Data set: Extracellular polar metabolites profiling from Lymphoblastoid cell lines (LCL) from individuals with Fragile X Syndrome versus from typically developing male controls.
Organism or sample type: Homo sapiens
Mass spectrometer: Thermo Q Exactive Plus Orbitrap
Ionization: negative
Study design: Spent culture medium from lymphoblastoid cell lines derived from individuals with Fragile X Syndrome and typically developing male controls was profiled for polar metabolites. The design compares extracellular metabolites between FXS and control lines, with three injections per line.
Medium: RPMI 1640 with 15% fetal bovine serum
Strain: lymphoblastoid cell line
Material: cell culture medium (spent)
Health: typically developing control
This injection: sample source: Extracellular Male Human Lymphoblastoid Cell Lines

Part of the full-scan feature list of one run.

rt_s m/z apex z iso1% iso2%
313 332.003 6.0e4 - - -
313 266.080 5.4e4 - - -
315 149.046 4.5e5 - - -
315 93.008 4.3e5 - - -
315 173.082 4.1e5 - - -
315 121.039 4.0e5 - - -
315 161.046 3.7e5 - - -
315 125.034 3.5e5 - - -
315 214.073 3.5e5 - - -
315 210.078 3.4e5 - - -
315 76.003 3.3e5 - - -
315 160.062 3.2e5 - - -
315 213.089 2.9e5 - - -
315 185.082 2.9e5 - - -
315 146.035 2.8e5 - - -
315 134.071 2.8e5 - - -
315 133.039 2.7e5 - - -
315 190.072 2.7e5 - - -
315 212.093 2.6e5 - - -
315 161.082 2.6e5 - - -
315 97.039 2.5e5 - - -
315 183.067 2.4e5 - - -
315 108.055 2.4e5 - - -
315 108.038 2.3e5 - - -
315 196.062 2.3e5 - - -
315 201.077 2.3e5 - - -
315 152.045 2.2e5 - - -
315 150.030 2.1e5 - - -
315 243.100 2.1e5 - - -
315 237.089 2.0e5 1 26 -
315 156.056 2.0e5 - - -
315 120.019 1.9e5 - - -
315 132.019 1.9e5 - - -
315 97.057 1.8e5 - - -
315 165.077 1.7e5 - - -
315 191.093 1.5e5 - - -
315 176.082 1.5e5 - - -
315 158.071 1.4e5 - - -
315 222.078 1.1e5 - - -
315 269.116 1.0e5 - - -
315 220.083 9.9e4 - - -
315 279.085 9.8e4 - - -
315 320.100 8.6e4 - - -
315 270.111 8.1e4 - - -
315 222.063 7.4e4 - - -
315 234.099 7.3e4 - - -
315 226.092 7.3e4 - - -
315 226.109 7.1e4 - - -
315 257.079 6.8e4 - - -
315 273.111 6.1e4 - - -
315 241.120 5.9e4 - - -
315 229.109 5.9e4 - - -
315 293.100 5.7e4 - - -
315 608.226 5.5e4 - - -
315 292.132 5.4e4 - - -
315 240.108 5.2e4 - - -
315 481.955 5.2e4 - - -
315 256.120 5.0e4 - - -
315 250.085 4.9e4 - - -
315 255.100 1.4e5 - - -
315 232.084 1.3e5 - - -
316 245.895 3.6e5 - - -
316 115.019 2.9e5 - - -
316 224.094 1.4e5 - - -
316 72.992 1.1e5 - - -
316 226.083 1.1e5 - - -
316 238.084 1.0e5 - - -
316 241.072 9.5e4 - - -
316 509.648 9.3e4 - - -
316 112.039 9.1e4 - - -
316 230.068 8.7e4 - - -
316 228.205 8.5e4 - - -
316 380.098 7.1e4 - - -
316 233.154 7.0e4 - - -
316 247.084 6.0e4 - - -
316 221.067 5.6e4 - - -
316 262.084 5.4e4 - - -
318 88.011 1.3e5 - - -
318 171.102 1.2e5 - - -
318 214.945 9.7e4 - - -
318 550.052 5.8e4 - - -
318 390.131 5.3e4 - - -
319 114.018 3.0e5 - - -
319 221.012 2.9e5 - - -
319 189.045 2.7e5 - - -
319 138.066 2.6e5 - - -
319 211.946 1.9e5 - - -
319 73.028 1.8e5 - - -
319 74.023 1.8e5 - - -
319 97.057 1.7e5 - - -
319 100.039 1.7e5 - - -
319 211.073 1.6e5 - - -
319 157.086 1.5e5 - - -
319 92.031 1.5e5 - - -
319 143.070 1.3e5 - - -
319 127.050 1.2e5 - - -
319 135.019 1.0e5 - - -
319 114.933 9.1e4 - - -
319 158.054 8.4e4 - - -
319 233.104 6.4e4 - - -
319 401.899 6.2e4 - - -
319 231.006 6.1e4 - - -
319 239.059 6.0e4 - - -
319 265.121 5.8e4 - - -
319 252.074 5.4e4 - - -
319 300.112 5.0e4 - - -
319 398.971 4.9e4 - - -
319 278.034 4.9e4 - - -
319 355.136 4.8e4 - - -
319 283.086 4.8e4 - - -
321 198.903 2.6e5 - - -
321 164.045 1.8e5 - - -
321 94.028 1.6e5 - - -
321 200.057 1.5e5 - - -
321 102.055 1.0e5 - - -
321 230.986 9.8e4 - - -
321 85.998 9.1e4 - - -
321 222.063 8.9e4 - - -
321 246.099 8.5e4 - - -
321 185.154 8.3e4 - - -
321 185.111 7.6e4 - - -
321 316.890 6.7e4 - - -
321 339.429 5.5e4 - - -
321 229.092 5.2e4 - - -
321 276.039 4.9e4 - - -
321 267.110 4.9e4 - - -
321 247.892 4.7e4 - - -
321 318.096 4.7e4 - - -
321 396.976 4.7e4 - - -
322 130.080 2.2e5 - - -
322 159.918 1.4e5 - - -
322 231.943 1.3e5 - - -
322 334.095 6.4e4 - - -
322 236.870 4.8e4 - - -
323 162.913 3.2e5 - - -
323 89.033 3.2e5 - - -
323 320.100 8.2e4 - - -
323 339.095 7.2e4 - - -
323 313.994 5.5e4 - - -
323 156.894 5.3e4 - - -
324 396.087 2.4e5 1 23 -
325 333.091 3.4e5 - - -
325 132.090 2.0e5 - - -
325 131.083 1.5e5 - - -
325 311.998 1.4e5 - - -
325 319.097 1.2e5 - - -
325 248.007 9.7e4 - - -
325 213.185 7.5e4 - - -
325 78.965 7.3e4 - - -
325 94.037 5.2e4 - - -
325 294.831 4.8e4 - - -
325 250.003 4.8e4 - - -
325 317.102 3.0e5 - - -
326 130.091 2.7e5 - - -
326 204.017 1.9e5 - - -
326 160.062 1.4e5 - - -
326 112.039 1.3e5 - - -
326 191.057 1.0e5 - - -
326 178.061 1.0e5 - - -
326 188.093 9.8e4 - - -
326 132.093 9.2e4 - - -
326 132.038 8.9e4 - - -
326 106.927 8.8e4 - - -
326 130.076 8.3e4 - - -
326 167.057 7.2e4 - - -
326 339.927 7.2e4 - - -
326 185.910 5.4e4 - - -
326 144.065 5.0e4 - - -
326 275.996 4.8e4 - - -
328 130.134 9.0e4 - - -
328 77.968 7.1e4 - - -
328 268.095 5.9e4 - - -
328 242.068 5.5e4 - - -
329 129.031 3.6e5 - - -
329 90.932 1.7e5 - - -
329 289.102 8.0e4 1 11 -
329 152.001 6.2e4 - - -
329 400.027 5.6e4 - - -
329 449.015 5.5e4 - - -
329 312.938 5.1e4 - - -
329 307.112 3.1e5 - - -
331 342.598 2.6e5 - - -
331 364.038 9.9e4 - - -
331 184.960 9.0e4 - - -
331 169.097 7.3e4 - - -
331 301.042 6.9e4 - - -
331 316.054 6.5e4 - - -
331 227.068 5.9e4 - - -
331 343.095 5.3e4 - - -
332 135.970 1.2e5 - - -
332 158.126 7.0e4 - - -
332 221.104 5.9e4 - - -
333 226.830 1.7e5 - - -
333 195.905 1.3e5 - - -
333 90.922 1.1e5 - - -
333 92.032 8.5e4 - - -
333 221.154 7.0e4 - - -
333 235.170 6.7e4 - - -
333 273.110 4.9e4 - - -
335 147.066 4.1e5 - - -
